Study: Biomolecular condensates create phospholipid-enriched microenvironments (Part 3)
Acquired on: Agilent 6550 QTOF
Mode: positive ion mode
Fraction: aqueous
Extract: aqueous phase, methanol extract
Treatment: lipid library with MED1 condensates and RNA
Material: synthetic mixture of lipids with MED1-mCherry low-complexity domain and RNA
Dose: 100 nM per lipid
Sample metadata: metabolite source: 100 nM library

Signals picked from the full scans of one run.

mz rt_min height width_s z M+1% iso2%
1051.031 9.22 7.1e3 9 1 61 80
313.101 9.22 7.0e3 5 - - -
873.031 9.22 6.9e3 5 - - -
643.105 9.22 6.7e3 11 - - -
254.145 9.22 6.5e3 14 - - -
698.527 9.22 6.3e3 7 - - -
274.199 9.22 5.3e3 15 - - -
139.111 9.22 4.5e3 7 - - -
238.151 9.24 3.4e4 13 - - -
412.276 9.24 1.4e4 46 - - -
561.534 9.24 1.2e4 11 - - -
411.285 9.24 1.1e4 37 - - -
155.107 9.24 6.0e3 15 - - -
872.032 9.24 5.7e3 5 - - -
1145.001 9.24 5.7e3 8 - - -
119.087 9.24 5.4e3 10 - - -
240.161 9.24 5.3e3 9 - - -
559.520 9.26 2.1e4 13 1 45 -
371.317 9.26 1.3e4 9 - - -
327.258 9.26 1.2e4 47 - - -
593.489 9.26 1.1e4 10 - - -
794.996 9.26 9.9e3 11 - - -
1045.038 9.26 9.7e3 10 1 73 -
796.992 9.26 9.1e3 11 - - -
369.306 9.26 8.4e3 39 - - -
242.178 9.26 6.6e3 23 - - -
288.219 9.26 5.4e3 16 - - -
360.275 9.26 5.0e3 14 - - -
138.091 9.27 2.8e4 139 - - -
122.094 9.27 2.5e4 60 - - -
139.086 9.27 1.1e4 18 - - -
195.137 9.27 1.0e4 6 - - -
319.301 9.27 9.6e3 9 - - -
263.124 9.27 7.3e3 12 - - -
188.128 9.27 6.4e3 12 - - -
333.312 9.27 6.2e3 13 - - -
201.111 9.27 5.9e3 17 - - -
547.519 9.29 3.8e4 12 1 39 -
473.265 9.29 2.4e4 45 - - -
384.257 9.29 2.3e4 48 - - -
283.201 9.29 2.0e4 48 - - -
147.077 9.29 7.5e3 16 - - -
348.178 9.29 7.3e3 7 - - -
245.180 9.29 6.3e3 13 - - -
332.243 9.29 5.2e3 12 - - -
276.267 9.29 5.0e3 5 - - -
414.282 9.29 4.8e3 9 - - -
579.475 9.29 4.5e3 5 - - -
210.134 9.31 3.8e4 12 - - -
318.301 9.31 2.6e4 10 - - -
228.099 9.31 1.8e4 7 - - -
262.180 9.31 1.7e4 12 - - -
262.105 9.31 1.3e4 11 - - -
461.359 9.31 1.3e4 37 - - -
211.133 9.31 1.0e4 46 - - -
184.046 9.31 9.3e3 34 - - -
125.070 9.31 9.2e3 46 - - -
145.097 9.31 9.0e3 43 - - -
254.053 9.31 6.5e3 5 - - -
427.284 9.31 6.1e3 14 - - -
343.111 9.31 5.5e3 14 - - -
336.329 9.31 4.8e3 8 - - -
398.218 9.32 4.5e4 8 - - -
159.076 9.32 4.2e4 13 - - -
173.092 9.32 4.2e4 13 - - -
335.233 9.32 3.9e4 52 - - -
416.229 9.32 3.3e4 7 - - -
545.504 9.32 3.1e4 12 1 39 -
533.503 9.32 3.0e4 11 1 35 -
382.224 9.32 2.0e4 7 - - -
430.245 9.32 1.7e4 7 - - -
332.109 9.32 1.4e4 6 - - -
507.095 9.32 1.1e4 5 - - -
343.257 9.32 9.2e3 24 - - -
452.483 9.32 7.3e3 7 - - -
413.337 9.32 6.1e3 11 - - -
721.507 9.32 6.1e3 27 - - -
214.145 9.32 5.4e3 10 - - -
264.159 9.32 5.4e3 8 - - -
347.184 9.32 4.5e3 7 - - -
150.076 9.34 1.8e4 32 - - -
814.502 9.34 1.7e4 7 1 40 -
329.240 9.34 8.0e3 30 - - -
565.458 9.36 2.1e4 8 - - -
146.081 9.36 1.6e4 10 - - -
401.263 9.37 3.1e4 13 - - -
446.261 9.37 3.0e4 8 - - -
505.472 9.39 4.7e4 11 1 37 -
124.086 9.39 3.5e4 31 - - -
239.107 9.42 4.9e4 8 - - -
354.012 9.44 3.5e4 7 - - -
660.119 9.51 3.2e4 5 - - -
655.124 9.52 3.8e4 12 - - -
828.516 9.72 3.4e4 18 - - -
312.326 9.72 2.7e4 9 - - -
342.336 9.74 3.9e4 9 - - -
302.197 9.75 2.5e4 48 - - -
306.130 9.77 4.8e4 15 - - -
124.086 9.79 3.6e4 37 - - -
284.295 9.79 3.3e4 10 - - -
